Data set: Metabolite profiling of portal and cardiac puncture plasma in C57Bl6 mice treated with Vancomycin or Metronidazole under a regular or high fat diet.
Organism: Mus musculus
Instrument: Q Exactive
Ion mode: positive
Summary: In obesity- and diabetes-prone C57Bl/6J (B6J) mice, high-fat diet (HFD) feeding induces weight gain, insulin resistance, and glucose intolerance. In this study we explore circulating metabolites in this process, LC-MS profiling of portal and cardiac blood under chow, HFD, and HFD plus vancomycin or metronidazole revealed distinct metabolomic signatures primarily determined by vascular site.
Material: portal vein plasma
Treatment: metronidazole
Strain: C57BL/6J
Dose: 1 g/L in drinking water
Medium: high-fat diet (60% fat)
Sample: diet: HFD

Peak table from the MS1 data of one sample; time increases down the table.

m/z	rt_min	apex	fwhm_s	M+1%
144.981	3.38	4.9e5	3	-
111.020	3.38	3.5e5	1	-
146.979	3.38	2.7e5	8	-
132.530	3.38	2.6e5	1	-
112.017	3.38	1.7e5	2	-
199.143	3.38	1.2e6	15	10
684.138	3.38	6.0e5	8	35
649.168	3.38	2.3e5	7	-
74.060	3.38	2.2e5	14	-
627.240	3.38	1.5e5	8	-
652.148	3.39	1.8e6	11	38
668.143	3.39	1.8e6	12	30
685.168	3.39	1.0e6	14	-
667.179	3.39	6.4e5	11	-
700.132	3.39	4.9e5	8	47
631.157	3.39	4.8e5	13	-
774.213	3.39	3.8e5	8	46
654.126	3.39	3.0e5	10	-
114.091	3.39	2.9e5	163	-
648.161	3.39	2.0e5	8	-
677.162	3.39	1.5e5	8	-
697.205	3.43	5.2e5	15	-
165.111	3.46	4.2e5	18	-
674.129	3.46	1.8e5	13	-
667.135	3.46	1.9e6	15	-
669.130	3.46	4.0e5	11	-
698.208	3.46	2.3e5	15	-
666.126	3.47	5.0e5	11	-
651.138	3.47	3.1e5	15	-
699.203	3.47	2.0e5	14	39
686.108	3.50	1.6e5	7	-
703.134	3.50	5.6e5	8	39
650.131	3.50	4.1e5	7	-
702.103	3.50	1.9e5	7	-
223.987	3.51	3.5e5	52	-
701.094	3.52	1.7e5	6	-
299.977	3.52	1.6e5	15	-
208.063	3.53	5.9e5	10	-
188.066	3.55	2.2e5	16	-
132.065	3.56	1.8e5	14	-
211.188	3.57	8.6e5	15	-
114.054	3.57	2.2e5	15	-
131.056	3.58	1.7e5	6	-
157.071	3.59	1.6e5	13	-
231.071	3.60	3.4e5	15	-
121.067	3.60	2.0e5	12	-
131.056	3.60	1.8e5	8	-
116.045	3.61	1.7e6	14	-
181.032	3.61	2.4e5	11	-
281.194	3.61	2.1e5	19	16
254.100	3.64	1.6e5	13	-
211.070	3.64	1.7e5	15	-
129.065	3.66	8.2e5	4	-
100.075	3.66	5.5e5	13	-
308.129	3.66	1.6e5	12	-
256.029	3.67	1.7e5	12	-
240.034	3.67	1.7e6	11	8
124.058	3.68	2.1e6	2	-
115.050	3.68	4.4e5	17	-
176.037	3.68	1.6e6	12	3
222.024	3.68	2.2e5	11	-
123.050	3.68	2.0e5	3	-
247.091	3.69	6.9e5	18	-
130.049	3.69	1.1e6	4	-
129.065	3.69	8.7e5	2	-
224.040	3.69	2.4e5	11	-
162.021	3.69	2.3e5	11	-
208.098	3.69	1.8e5	10	-
310.145	3.69	3.4e5	11	-
309.149	3.70	1.9e5	10	-
130.049	3.71	1.1e6	1	-
226.142	3.72	2.4e5	14	-
726.141	3.73	3.6e5	11	43
129.065	3.73	9.7e5	3	-
134.026	3.73	4.5e5	12	-
124.052	3.73	2.9e5	10	-
414.118	3.73	2.8e5	11	-
413.122	3.73	2.4e5	11	-
192.090	3.73	1.5e5	9	-
210.113	3.75	7.6e5	8	-
193.087	3.75	6.5e5	9	-
209.117	3.75	2.1e5	9	-
742.136	3.75	1.6e5	10	48
275.104	3.75	1.6e5	17	-
313.089	3.76	6.7e5	9	-
342.116	3.76	2.3e5	10	-
314.085	3.76	1.2e6	10	7
129.065	3.76	1.0e6	2	6
199.107	3.76	1.8e5	12	-
130.049	3.77	1.2e6	2	-
147.076	3.77	1.1e6	13	7
185.127	3.77	4.3e5	12	-
250.986	3.77	2.9e5	55	-
135.101	3.77	2.7e5	81	-
123.050	3.77	2.6e5	6	-
123.051	3.78	2.4e5	5	-
129.065	3.79	8.9e5	4	-
130.049	3.80	1.2e6	2	-
556.438	3.80	1.6e5	17	-
132.065	3.80	1.9e5	12	-
159.076	3.81	3.6e5	14	-
209.137	3.82	7.9e5	15	-
130.049	3.83	1.0e6	3	-
173.077	3.87	1.5e5	15	-
152.099	3.87	2.2e5	16	-
168.122	3.88	6.5e5	16	9
162.054	3.88	4.4e5	12	-
163.086	3.90	2.0e5	10	-
158.059	3.90	1.9e5	10	10
132.044	3.90	1.5e5	9	-
230.101	3.91	3.5e5	12	12
89.059	3.94	2.4e5	39	-
86.060	3.94	3.0e5	8	-
480.275	3.96	9.0e5	12	30
498.285	3.98	9.8e5	12	29
448.334	3.98	1.6e5	12	41
267.178	4.00	4.9e5	13	-
121.039	4.00	7.8e5	5	7
146.059	4.01	2.1e6	9	-
755.553	4.01	3.9e5	10	46
139.049	4.02	1.9e6	10	6
107.052	4.02	2.1e5	11	-
738.527	4.02	1.6e5	11	52
284.205	4.03	2.0e5	13	-
147.062	4.03	2.1e5	7	-
183.075	4.11	4.2e5	10	10
189.061	4.11	3.9e5	13	-
133.055	4.11	2.2e5	2	-
130.049	4.11	9.4e5	11	-
194.047	4.11	7.2e5	8	-
171.101	4.11	1.8e5	10	-
600.464	4.11	1.7e5	8	39
133.054	4.12	2.4e5	1	-
342.246	4.12	2.2e5	12	25
178.052	4.12	1.8e5	6	-
616.171	4.13	6.2e5	10	-
214.179	4.13	3.7e5	7	-
480.833	4.13	2.7e5	9	-
155.042	4.14	4.1e5	7	-
147.075	4.14	3.8e5	7	-
664.156	4.14	3.3e5	5	41
745.190	4.14	1.7e5	4	-
327.137	4.14	1.5e5	7	-
116.070	4.14	1.5e5	8	-
188.073	4.14	8.9e5	17	-
669.175	4.14	5.4e5	7	39
717.158	4.14	5.0e5	5	42
178.118	4.14	3.7e5	6	-
679.121	4.14	2.9e5	7	34
617.174	4.14	2.7e5	8	-
147.050	4.14	2.3e5	12	-
134.063	4.15	2.6e6	7	2
175.070	4.15	6.8e5	10	9
134.057	4.15	4.4e5	6	-
146.055	4.15	3.5e5	7	-
697.205	4.15	2.7e5	7	47
73.039	4.15	2.5e5	7	-
232.189	4.15	1.9e5	6	-
682.121	4.15	1.6e5	4	33
700.131	4.15	2.0e5	5	42
194.065	4.15	8.9e5	9	10
503.865	4.15	5.9e5	8	-
507.861	4.15	2.0e5	8	-
228.194	4.15	1.8e5	10	-
72.044	4.15	1.7e5	6	-
480.790	4.16	1.3e6	6	12
267.057	4.16	1.0e6	7	-
116.046	4.16	2.5e5	6	-
190.106	4.16	1.7e5	9	-
104.045	4.16	3.0e5	8	-
441.327	4.16	2.4e5	10	-
123.080	4.16	1.6e5	13	-
479.830	4.17	2.7e6	9	-
478.836	4.17	8.4e5	9	-
476.838	4.17	7.7e5	9	-
478.792	4.17	4.6e5	6	13
484.785	4.17	4.1e5	6	12
671.174	4.17	1.6e5	9	-
505.864	4.17	6.5e5	9	-
400.288	4.17	1.5e5	10	-
369.349	4.18	3.4e5	2	32
283.173	4.18	2.8e5	66	-
503.048	4.18	2.4e5	38	-
501.867	4.18	2.4e5	9	-
470.348	4.18	2.2e5	10	60
499.368	4.18	1.9e5	2	-
262.101	4.18	1.5e5	11	-
121.031	4.19	2.1e5	13	-
310.184	4.19	1.8e5	8	-
218.064	4.19	1.7e5	8	-
159.028	4.19	5.9e5	9	-
158.080	4.19	4.3e5	7	-
130.060	4.19	3.6e5	22	-
177.038	4.20	2.9e5	8	-
287.108	4.20	2.1e5	7	10
282.153	4.20	1.9e5	10	-
442.057	4.21	3.9e5	44	-
146.055	4.21	2.5e5	2	-
141.017	4.22	2.0e6	7	7
130.158	4.22	1.0e6	12	-
499.054	4.22	7.4e5	43	-
497.057	4.22	5.4e5	41	-
501.051	4.22	5.4e5	41	-
204.085	4.22	5.2e5	11	12
144.065	4.22	4.0e5	13	-
85.039	4.22	2.1e5	11	-
133.085	4.24	2.7e5	16	-
271.090	4.24	2.3e5	10	-
389.053	4.24	1.7e5	44	-
448.048	4.24	6.5e5	48	-
196.125	4.24	5.2e5	11	-
202.070	4.24	4.0e5	16	-
719.052	4.24	3.6e5	45	-
495.060	4.24	1.9e5	37	-
216.085	4.26	9.7e5	17	-
217.103	4.26	6.7e5	10	10
179.044	4.26	3.6e5	13	-
198.075	4.26	2.0e5	11	-
248.093	4.28	4.6e5	9	13
164.037	4.28	3.4e5	9	-
209.054	4.28	1.4e6	13	11
141.017	4.28	1.4e6	3	-
715.057	4.28	1.3e6	49	-
184.059	4.28	2.5e5	13	9
155.044	4.29	5.4e5	10	9
179.040	4.29	5.1e5	33	-
212.148	4.29	3.5e5	13	-
554.053	4.29	1.8e5	29	-
707.069	4.29	1.8e5	44	-
709.066	4.29	7.2e5	49	-
285.045	4.29	5.7e5	47	-
264.088	4.29	3.5e5	9	14
181.036	4.29	1.7e5	49	-
168.065	4.29	1.7e5	9	-
338.047	4.31	1.6e6	50	-
340.044	4.31	1.3e6	50	-
393.048	4.31	3.5e5	47	-
711.063	4.32	1.4e6	49	-
286.101	4.32	1.7e5	10	-
186.075	4.32	4.2e5	10	10
287.042	4.32	3.7e5	43	-
395.045	4.32	1.9e5	49	-
552.057	4.32	1.9e5	25	-
242.064	4.32	1.5e5	10	-
713.060	4.33	1.7e6	46	-
286.074	4.33	1.1e6	9	5
446.051	4.33	1.1e6	49	-
336.050	4.33	8.5e5	49	-
717.054	4.33	7.6e5	49	-
342.042	4.33	5.6e5	49	-
138.054	4.33	5.4e5	9	8
391.051	4.33	3.6e5	47	-
283.048	4.33	3.5e5	48	-
154.060	4.33	3.2e5	11	10
285.078	4.33	2.7e5	9	-
450.045	4.33	2.6e5	47	-
444.054	4.34	9.0e5	48	-
177.042	4.34	5.5e5	48	-
712.061	4.36	1.7e5	30	-
118.086	4.37	4.2e5	6	-
463.340	4.37	2.3e5	10	24
521.381	4.38	1.7e5	10	-
492.360	4.39	2.2e5	10	55
553.055	4.39	1.8e5	24	-
153.040	4.40	2.3e5	10	-
253.163	4.40	4.9e5	6	13
434.319	4.40	1.9e5	9	45
523.114	4.40	1.6e5	3	33
74.096	4.41	2.4e6	6	-
270.189	4.41	2.0e5	6	-
173.066	4.41	2.0e5	8	-
130.158	4.42	1.4e6	11	-
302.068	4.42	3.8e5	12	-
714.058	4.42	2.1e5	26	-
130.158	4.43	1.5e6	4	-
127.111	4.43	4.4e5	13	-
328.230	4.43	3.0e5	7	15
263.101	4.43	2.3e5	12	-
121.071	4.47	1.6e6	5	3
79.021	4.47	3.5e5	80	-
262.036	4.47	1.6e5	4	-
274.120	4.48	4.2e5	5	-
93.036	4.48	2.3e6	6	3
474.203	4.48	5.1e5	4	28
102.066	4.48	1.4e6	6	3
214.154	4.48	1.9e5	4	14
130.049	4.49	5.7e5	7	-
386.272	4.50	1.8e5	11	23
214.084	4.51	1.8e5	3	-
302.068	4.52	5.8e5	10	6
543.394	4.52	1.8e5	8	26
143.153	4.53	3.2e5	33	-
550.625	4.54	2.3e5	4	51
514.374	4.54	2.1e5	9	-
130.158	4.54	2.0e6	4	-
130.049	4.55	1.2e6	3	-
144.981	4.56	3.8e5	23	-
485.353	4.56	2.4e5	9	23
130.049	4.57	1.2e6	1	-
456.332	4.57	2.1e5	7	41
85.028	4.58	3.2e5	10	-
176.054	4.59	8.7e5	6	-
79.021	4.59	3.7e5	9	-
158.044	4.60	3.5e5	6	-
130.049	4.60	1.4e6	2	-
134.044	4.60	4.3e5	6	-
222.015	4.60	1.6e5	7	-
130.158	4.61	2.2e6	4	-
102.127	4.61	7.4e5	13	-
220.018	4.62	4.4e5	8	-
130.049	4.62	1.4e6	2	6
146.979	4.63	2.3e5	23	-
139.122	4.63	3.3e5	21	-
130.158	4.64	2.5e6	2	-
171.185	4.64	3.5e5	21	-
172.059	4.64	3.5e5	9	-
276.072	4.64	2.9e5	6	-
137.045	4.64	2.7e5	5	-
706.146	4.64	2.5e5	4	39
228.106	4.64	1.6e5	8	-
360.360	4.64	1.6e5	6	-
80.947	4.64	1.5e5	26	-
304.297	4.64	1.8e6	6	22
190.070	4.64	1.4e6	8	8
332.328	4.64	1.1e6	6	26
180.086	4.64	6.7e5	9	7
140.106	4.64	5.0e5	11	-
162.075	4.64	2.9e5	11	7
167.153	4.64	2.5e5	16	10
210.096	4.64	2.4e5	8	-
148.060	4.64	1.8e5	8	-
83.060	4.65	7.9e5	11	-
285.088	4.65	5.7e5	8	16
118.049	4.65	2.1e5	5	-
100.111	4.65	1.9e5	37	-
245.065	4.65	3.6e5	12	8
261.088	4.65	3.5e5	30	-
248.093	4.65	3.5e5	2	11
131.162	4.65	2.6e5	12	-
122.096	4.65	2.3e5	9	-
368.422	4.65	1.7e5	8	32
127.038	4.66	3.7e5	11	-
163.059	4.66	3.0e5	11	-
262.072	4.66	2.8e5	23	-
228.267	4.66	2.1e5	6	23
203.051	4.66	1.8e5	9	-
145.049	4.66	4.3e5	11	10
102.127	4.66	8.9e5	5	-
262.178	4.66	5.2e5	13	-
186.221	4.66	3.7e5	8	14
80.020	4.67	8.0e5	1	-
85.028	4.67	4.7e5	6	-
261.129	4.67	3.2e5	5	14
259.073	4.67	2.4e5	7	-
97.028	4.67	2.1e5	9	-
150.054	4.67	1.6e5	4	-
496.270	4.68	4.2e5	3	-
515.312	4.68	2.1e5	1	-
483.294	4.68	2.0e5	1	-
518.303	4.68	1.9e5	1	-
246.058	4.68	1.9e5	9	-
240.150	4.69	1.6e5	6	-
514.280	4.69	6.3e5	3	-
126.021	4.70	1.2e6	3	-
500.301	4.70	7.7e5	2	-
531.306	4.70	6.8e5	3	-
282.277	4.70	5.5e5	2	-
226.036	4.70	5.0e5	1	-
198.042	4.70	2.6e5	2	-
464.280	4.71	2.5e6	3	32
462.264	4.71	2.5e6	3	27
517.327	4.71	1.2e6	3	-
168.031	4.71	9.9e5	2	-
339.286	4.71	3.7e5	2	-
139.053	4.71	9.7e5	2	-
482.291	4.71	6.7e5	1	-
157.027	4.71	1.4e6	2	-
594.308	4.71	1.3e6	2	-
538.277	4.71	1.2e6	3	-
561.352	4.72	1.6e6	2	-
639.746	4.72	6.7e5	2	-
226.127	4.74	8.8e5	1	-
250.109	4.75	5.0e5	3	-
157.027	4.75	2.1e6	6	-
168.064	4.75	1.4e6	4	-
256.174	4.76	1.1e6	5	-
284.204	4.76	1.0e6	4	-
159.876	4.76	3.2e5	2	-
159.934	4.76	1.0e6	4	-
639.754	4.76	9.3e5	5	-
240.179	4.76	4.6e5	7	-
533.194	4.76	4.4e5	2	-
239.147	4.77	2.5e6	9	-
161.026	4.78	1.1e6	2	-
159.994	4.78	3.7e5	8	-
151.095	4.79	9.4e5	3	-
151.060	4.79	4.5e5	4	-
408.231	4.79	4.6e5	3	-
159.936	4.80	9.9e5	9	-
307.024	4.80	3.7e5	2	-
